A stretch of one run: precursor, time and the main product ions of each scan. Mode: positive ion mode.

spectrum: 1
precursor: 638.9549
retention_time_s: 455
moz: [115.0755, 244.1686, 284.8894, 308.2444, 325.2009, 333.3382, 335.3428, 337.0989, 365.1367, 549.0532]
i: [36, 32, 41, 29, 37, 31, 100, 69, 61, 29]

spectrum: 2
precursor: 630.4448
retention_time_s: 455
moz: [115.0727, 117.0908, 233.1791, 307.3081, 308.2952, 309.2966, 321.3266, 322.3304, 628.5153, 628.6130]
i: [4, 7, 5, 4, 29, 6, 40, 14, 4, 100]

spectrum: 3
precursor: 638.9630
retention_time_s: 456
moz: [117.0920, 142.9535, 164.9332, 215.1409, 302.2065, 302.7125, 309.2881, 335.3402, 357.2834, 638.9617]
i: [58, 40, 45, 50, 44, 50, 36, 100, 62, 40]

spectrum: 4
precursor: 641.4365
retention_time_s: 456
moz: [81.0308, 117.0896, 175.1251, 186.1235, 273.1938, 335.3390, 630.4417, 638.9670, 639.4643, 641.4384]
i: [4, 10, 3, 6, 4, 5, 5, 4, 6, 100]

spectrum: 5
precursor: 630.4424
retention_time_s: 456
moz: [117.0916, 186.1226, 233.1733, 273.1896, 308.2928, 309.2991, 321.3257, 322.3276, 628.4903, 628.6140]
i: [15, 10, 9, 5, 29, 5, 60, 15, 8, 100]

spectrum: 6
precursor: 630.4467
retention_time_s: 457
moz: [117.0904, 175.1309, 186.1264, 233.1704, 291.2169, 308.2941, 321.3263, 322.3239, 628.5474, 628.6125]
i: [5, 8, 9, 8, 5, 17, 38, 7, 6, 100]

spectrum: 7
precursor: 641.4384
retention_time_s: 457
moz: [117.0913, 118.1017, 164.9268, 273.6953, 283.2721, 325.2181, 335.3355, 336.3510, 639.4571, 641.4363]
i: [8, 4, 4, 4, 4, 5, 8, 7, 6, 100]

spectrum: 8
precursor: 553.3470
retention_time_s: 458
moz: [87.0460, 200.1198, 258.1605, 337.1029, 357.9889, 359.2056, 371.0957, 550.6273, 550.6583, 553.3508]
i: [25, 9, 8, 12, 8, 8, 9, 14, 15, 100]

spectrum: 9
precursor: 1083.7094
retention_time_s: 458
moz: [87.0435, 117.0788, 579.1407, 744.0699, 991.6968, 1037.7100, 1038.7035, 1038.9448, 1079.7418, 1083.7013]
i: [14, 5, 6, 4, 4, 6, 5, 4, 18, 100]

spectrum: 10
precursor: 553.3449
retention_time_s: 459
moz: [87.0441, 142.9487, 225.0396, 296.3428, 337.1095, 530.8460, 550.6267, 550.8682, 551.6262, 553.3442]
i: [11, 6, 7, 6, 13, 6, 29, 12, 9, 100]

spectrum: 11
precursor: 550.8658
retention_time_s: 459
moz: [87.0429, 99.0787, 164.9274, 165.0414, 200.1216, 234.9965, 257.0766, 362.4490, 365.1396, 444.8087]
i: [100, 81, 35, 35, 62, 35, 33, 38, 38, 33]

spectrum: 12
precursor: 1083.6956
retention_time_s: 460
moz: [87.0493, 164.9265, 261.1180, 272.0070, 819.3315, 1037.6958, 1038.6912, 1079.7579, 1080.7682, 1083.6976]
i: [8, 6, 7, 7, 8, 12, 7, 19, 13, 100]

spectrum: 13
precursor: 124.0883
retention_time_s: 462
moz: [123.0903, 124.0114, 124.0387, 124.0864]
i: [20, 6, 10, 100]

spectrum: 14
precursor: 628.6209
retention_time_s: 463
moz: [81.0321, 175.1299, 214.1423, 234.1779, 308.2964, 309.2986, 321.3268, 322.3290, 337.1019, 628.6122]
i: [4, 5, 6, 3, 23, 6, 61, 20, 6, 100]

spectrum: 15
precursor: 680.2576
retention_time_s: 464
moz: [295.8566, 337.1035, 338.1079, 365.1359, 366.0994, 366.1331, 367.1463, 631.3913, 640.0457, 677.4159]
i: [3, 47, 24, 100, 3, 15, 5, 2, 3, 8]

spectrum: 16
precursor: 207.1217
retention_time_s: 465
moz: [83.0586, 124.0822, 125.0938, 148.0883, 149.0876, 165.1120, 166.0997, 167.1024, 207.1240]
i: [11, 5, 4, 33, 4, 43, 10, 4, 100]

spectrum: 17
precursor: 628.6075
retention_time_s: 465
moz: [286.1529, 308.2967, 321.3277, 322.3318, 322.9138, 323.2802, 364.3569, 430.8293, 613.1921, 628.6150]
i: [2, 16, 48, 9, 3, 2, 3, 2, 2, 100]

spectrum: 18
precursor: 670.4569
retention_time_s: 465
moz: [81.0291, 312.2957, 370.8115, 520.0601, 575.3444, 666.4034, 667.9861, 668.4784, 668.6087, 670.4556]
i: [13, 13, 11, 13, 12, 12, 23, 25, 13, 100]

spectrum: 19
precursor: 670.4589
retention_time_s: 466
moz: [101.0917, 117.0921, 244.1685, 303.0003, 325.1843, 360.2519, 573.5174, 667.9866, 668.4703, 670.4563]
i: [4, 18, 9, 6, 5, 5, 5, 9, 6, 100]

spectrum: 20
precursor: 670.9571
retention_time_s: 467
moz: [81.0305, 124.9367, 157.1012, 175.1320, 214.0964, 244.1637, 302.7156, 365.1406, 667.9755, 670.9583]
i: [5, 4, 5, 6, 5, 6, 4, 5, 12, 100]

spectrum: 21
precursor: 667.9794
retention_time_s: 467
moz: [117.0899, 175.1265, 215.1495, 233.1729, 244.1615, 289.0906, 311.2968, 573.0261, 659.4570, 667.9789]
i: [70, 27, 49, 27, 30, 28, 37, 32, 33, 100]

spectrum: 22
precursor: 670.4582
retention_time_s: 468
moz: [117.0904, 175.1327, 215.1447, 233.1774, 244.1596, 251.1269, 576.6378, 667.9729, 668.4758, 670.4573]
i: [10, 5, 4, 6, 5, 3, 3, 10, 5, 100]

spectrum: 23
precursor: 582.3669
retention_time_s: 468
moz: [81.0294, 87.0434, 117.0903, 200.1205, 319.2183, 399.2303, 559.3687, 579.8936, 580.3851, 582.3643]
i: [5, 24, 5, 11, 5, 5, 6, 9, 8, 100]

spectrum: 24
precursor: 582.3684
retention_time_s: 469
moz: [81.0302, 87.0425, 200.1154, 203.1248, 337.1027, 560.3801, 579.8929, 580.3794, 580.4339, 582.3684]
i: [5, 36, 9, 6, 7, 6, 7, 6, 6, 100]

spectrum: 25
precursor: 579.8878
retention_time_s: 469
moz: [81.0300, 87.0434, 201.1226, 203.1325, 256.1278, 262.9075, 287.1793, 338.1079, 341.1948, 559.8560]
i: [16, 100, 13, 16, 18, 15, 14, 14, 16, 18]

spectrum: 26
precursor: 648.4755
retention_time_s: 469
moz: [115.0748, 117.0905, 137.1070, 164.9102, 175.1298, 204.1497, 233.1738, 337.1053, 338.1056, 339.1145]
i: [3, 12, 4, 2, 9, 3, 7, 100, 16, 3]

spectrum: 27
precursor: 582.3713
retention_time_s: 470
moz: [87.0446, 99.0803, 200.1192, 229.1434, 233.1736, 341.1999, 559.3738, 579.8898, 580.4000, 582.3675]
i: [25, 4, 6, 6, 3, 4, 4, 7, 5, 100]

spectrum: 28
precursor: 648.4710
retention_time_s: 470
moz: [108.0832, 117.0910, 175.1308, 204.1417, 233.1732, 337.0266, 337.1040, 338.1070, 352.2847, 646.9094]
i: [2, 14, 5, 2, 6, 2, 100, 11, 2, 2]

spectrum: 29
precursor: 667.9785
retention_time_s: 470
moz: [117.0896, 175.1282, 233.0784, 233.1948, 302.2084, 307.1741, 505.3202, 659.9574, 664.4625, 667.9808]
i: [100, 80, 52, 43, 66, 46, 48, 55, 52, 64]

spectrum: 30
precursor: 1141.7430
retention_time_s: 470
moz: [158.9846, 296.8444, 365.1554, 438.7821, 515.3286, 598.8345, 824.6266, 1095.7346, 1137.7789, 1141.7404]
i: [5, 6, 6, 5, 6, 5, 6, 5, 9, 100]

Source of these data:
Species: Homo sapiens
Instrument: maXis
Preparation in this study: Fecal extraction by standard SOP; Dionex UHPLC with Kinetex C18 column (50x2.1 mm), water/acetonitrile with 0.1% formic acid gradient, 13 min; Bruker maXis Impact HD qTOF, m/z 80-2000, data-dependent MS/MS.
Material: feces
Data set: Danone fermentation study
